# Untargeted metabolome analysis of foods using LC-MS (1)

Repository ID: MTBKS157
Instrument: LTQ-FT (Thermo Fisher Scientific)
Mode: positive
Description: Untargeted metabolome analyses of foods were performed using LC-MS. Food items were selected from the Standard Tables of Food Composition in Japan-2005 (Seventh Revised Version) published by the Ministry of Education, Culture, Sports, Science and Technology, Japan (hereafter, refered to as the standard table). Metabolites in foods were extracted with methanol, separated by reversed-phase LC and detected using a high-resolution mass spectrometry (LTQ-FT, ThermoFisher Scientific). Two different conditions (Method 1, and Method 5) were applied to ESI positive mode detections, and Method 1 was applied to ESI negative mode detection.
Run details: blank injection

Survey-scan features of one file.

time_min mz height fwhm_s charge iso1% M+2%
98.52 613.789 4.0e3 13 - - -
98.52 789.133 3.5e3 26 - - -
98.52 445.120 3.2e3 32 1 32 -
98.52 658.410 3.1e3 32 1 45 -
98.56 552.401 3.2e3 15 - - -
98.56 454.247 2.9e3 17 - - -
98.63 613.818 4.0e3 8 - - -
98.63 324.207 2.4e3 34 - - -
98.70 283.263 4.2e3 17 - - -
98.70 552.429 3.2e3 19 - - -
98.70 328.275 3.0e3 21 - - -
98.70 424.948 2.5e3 36 - - -
98.80 613.805 4.9e3 21 - - -
98.80 343.266 2.4e3 52 1 29 -
98.80 614.384 2.3e3 28 1 45 -
98.84 556.343 3.5e3 28 1 32 -
98.84 424.943 2.8e3 13 - - -
98.84 601.372 2.3e3 39 - - -
98.88 600.469 4.5e3 28 - - -
98.98 690.502 4.0e3 11 - - -
98.98 249.206 2.3e3 17 - - -
99.02 613.785 3.2e3 22 - - -
99.02 479.315 2.3e3 64 - - -
99.06 328.275 3.0e3 42 - - -
99.09 422.257 2.8e3 17 - - -
99.20 556.442 5.8e3 24 1 24 -
99.20 454.247 3.1e3 63 - - -
99.24 297.242 4.8e3 20 - - -
99.24 690.510 4.4e3 26 - - -
99.24 613.789 3.9e3 22 - - -
99.24 789.149 2.8e3 26 - - -
99.34 789.117 2.8e3 20 - - -
99.34 690.469 2.6e3 20 - - -
99.46 690.486 3.3e3 31 - - -
99.50 283.263 5.0e3 16 - - -
99.50 789.134 3.4e3 20 - - -
99.50 249.206 2.5e3 34 - - -
99.53 394.298 2.9e3 23 - - -
99.61 512.416 4.4e3 27 - - -
99.61 690.498 4.2e3 25 - - -
99.65 613.778 4.0e3 20 - - -
99.76 468.389 3.4e3 9 1 29 -
99.83 613.794 4.6e3 18 - - -
99.83 394.587 2.4e3 18 - - -
99.87 468.390 3.2e3 13 1 31 -
99.90 472.257 3.4e3 11 - - -
99.90 654.576 2.7e3 32 - - -
99.94 552.397 2.6e3 11 - - -
99.98 690.489 4.0e3 11 - - -
99.98 613.769 3.6e3 17 - - -
99.98 789.131 3.1e3 13 - - -
100.01 789.142 3.3e3 21 - - -
100.05 690.503 4.8e3 15 - - -
100.05 613.784 4.4e3 23 - - -
100.05 472.257 4.1e3 8 - - -
100.05 552.408 3.0e3 15 - - -
100.05 424.934 2.3e3 13 - - -
100.12 552.416 5.6e3 14 - - -
100.12 341.251 5.0e3 166 1 23 -
100.12 671.546 5.0e3 19 1 54 -
100.12 345.282 3.7e3 15 - - -
100.12 394.298 3.3e3 40 - - -
100.12 378.285 3.1e3 12 - - -
100.12 444.299 3.0e3 156 - - -
100.12 502.201 2.7e3 10 - - -
100.12 490.268 2.7e3 23 - - -
100.12 460.350 2.3e3 11 - - -
100.15 672.410 5.0e3 14 - - -
100.15 424.363 4.9e3 16 - - -
100.15 479.315 4.0e3 28 - - -
100.15 472.293 3.1e3 33 - - -
100.15 253.086 2.8e3 12 - - -
100.15 590.425 2.3e3 10 - - -
100.18 328.275 4.9e3 25 - - -
100.18 373.241 3.5e3 62 - - -
100.18 343.266 3.1e3 25 - - -
100.18 564.882 2.7e3 64 - - -
100.22 422.257 5.4e3 44 - - -
100.22 658.510 4.2e3 57 1 47 -
100.22 281.247 3.2e3 27 - - -
100.22 368.291 3.0e3 26 - - -
100.22 553.432 2.5e3 22 - - -
100.25 432.296 5.7e3 21 1 35 -
100.25 394.353 5.6e3 22 - - -
100.25 688.421 5.5e3 75 1 53 -
100.25 953.584 4.9e3 68 - - -
100.25 463.338 3.6e3 11 - - -
100.25 480.168 2.6e3 273 - - -
100.25 324.207 2.6e3 153 - - -
100.25 266.232 2.3e3 19 - - -
100.25 480.810 2.3e3 95 - - -
100.25 834.617 2.3e3 29 - - -
100.28 848.517 5.7e3 194 1 83 -
100.28 672.411 5.2e3 19 - - -
100.28 249.206 5.1e3 21 - - -
100.28 380.337 4.8e3 11 - - -
100.28 396.259 3.9e3 25 - - -
100.28 716.551 3.8e3 21 - - -
100.28 198.185 3.5e3 62 - - -
100.28 654.538 3.5e3 27 - - -
100.28 459.281 3.1e3 17 - - -
100.28 431.244 2.7e3 29 - - -
100.28 486.273 2.5e3 54 - - -
100.31 198.185 5.5e3 26 - - -
100.31 345.282 4.5e3 33 - - -
100.31 363.310 2.9e3 11 - - -
100.31 638.045 2.7e3 15 - - -
100.34 672.526 4.9e3 48 - - -
100.34 364.269 4.3e3 157 - - -
100.34 392.264 3.8e3 135 - - -
100.34 436.272 3.5e3 30 - - -
100.34 350.327 3.1e3 17 - - -
100.37 378.249 5.6e3 85 - - -
100.37 266.233 4.4e3 13 - - -
100.37 267.268 3.3e3 43 - - -
100.37 336.311 3.1e3 11 - - -
100.37 368.285 2.9e3 25 - - -
100.37 790.589 2.8e3 27 - - -
100.37 892.544 2.6e3 21 - - -
100.37 413.233 2.5e3 58 - - -
100.37 504.247 2.3e3 52 - - -
100.40 671.546 5.2e3 65 - - -
100.40 805.494 5.0e3 143 - - -
100.40 460.354 4.8e3 17 - - -
100.40 866.533 3.4e3 75 - - -
100.40 644.395 3.2e3 67 - - -
100.40 1110.252 3.1e3 19 - - -
100.40 730.567 3.0e3 15 - - -
100.40 954.584 2.6e3 54 - - -
100.40 822.506 2.3e3 50 - - -
100.44 559.447 3.8e3 281 - - -
100.44 1104.829 3.8e3 19 - - -
100.44 841.121 3.1e3 199 - - -
100.44 924.271 3.1e3 62 - - -
100.44 509.405 3.0e3 19 - - -
100.44 585.477 3.0e3 37 - - -
100.44 357.245 2.9e3 87 - - -
100.47 667.514 3.4e3 30 - - -
100.47 417.296 3.1e3 31 - - -
100.47 541.450 3.0e3 19 - - -
100.47 746.564 2.9e3 27 - - -
100.47 486.237 2.4e3 73 - - -
100.47 614.338 2.3e3 43 - - -
100.47 392.288 2.3e3 41 - - -
100.50 459.282 3.8e3 46 - - -
100.50 460.344 3.7e3 11 - - -
100.50 346.259 2.7e3 46 - - -
100.50 678.478 2.6e3 23 - - -
100.50 328.285 2.4e3 31 - - -
100.53 845.074 3.7e3 224 - - -
100.53 465.379 3.0e3 29 - - -
100.53 584.359 2.9e3 39 - - -
100.56 422.293 5.8e3 57 - - -
100.56 518.461 5.5e3 276 - - -
100.56 628.385 4.8e3 71 1 47 -
100.56 702.436 2.7e3 62 - - -
100.56 552.449 2.5e3 16 - - -
100.56 368.293 2.4e3 11 - - -
100.59 920.701 4.5e3 32 - - -
100.59 761.467 4.5e3 134 - - -
100.59 996.606 4.4e3 56 - - -
100.59 267.268 3.8e3 47 - - -
100.59 490.268 3.8e3 50 - - -
100.59 281.247 3.1e3 33 - - -
100.63 654.539 4.2e3 31 - - -
100.63 468.263 3.7e3 46 - - -
100.63 301.274 3.4e3 32 - - -
100.63 878.538 2.7e3 26 - - -
100.66 394.586 5.1e3 10 - - -
100.66 424.934 5.0e3 20 - - -
100.66 502.194 3.3e3 14 - - -
100.69 552.414 5.9e3 12 - - -
100.69 436.273 3.6e3 40 - - -
100.69 266.233 3.2e3 20 - - -
100.69 702.537 2.9e3 57 - - -
100.69 656.401 2.8e3 97 - - -
100.69 699.505 2.3e3 56 - - -
100.73 328.275 5.3e3 31 - - -
100.73 685.526 4.6e3 159 - - -
100.73 452.394 4.6e3 16 - - -
100.73 410.238 3.9e3 62 - - -
100.73 359.261 3.4e3 113 - - -
100.73 253.086 2.7e3 46 - - -
100.73 468.317 2.4e3 48 - - -
100.76 496.421 5.4e3 35 - - -
100.76 673.415 3.7e3 65 - - -
100.76 421.352 2.5e3 37 - - -
100.79 424.954 5.5e3 33 - - -
100.79 394.601 5.3e3 37 - - -
100.79 460.363 4.9e3 40 - - -
100.79 502.217 3.8e3 12 - - -
100.79 609.528 3.2e3 59 - - -
100.79 368.293 2.8e3 29 - - -
100.79 298.246 2.5e3 29 - - -
100.82 394.605 5.4e3 47 - - -
100.82 427.292 4.8e3 58 - - -
100.82 774.594 4.4e3 54 - - -
100.82 360.274 2.7e3 57 - - -
100.86 454.247 5.4e3 86 - - -
100.86 460.368 4.3e3 40 - - -
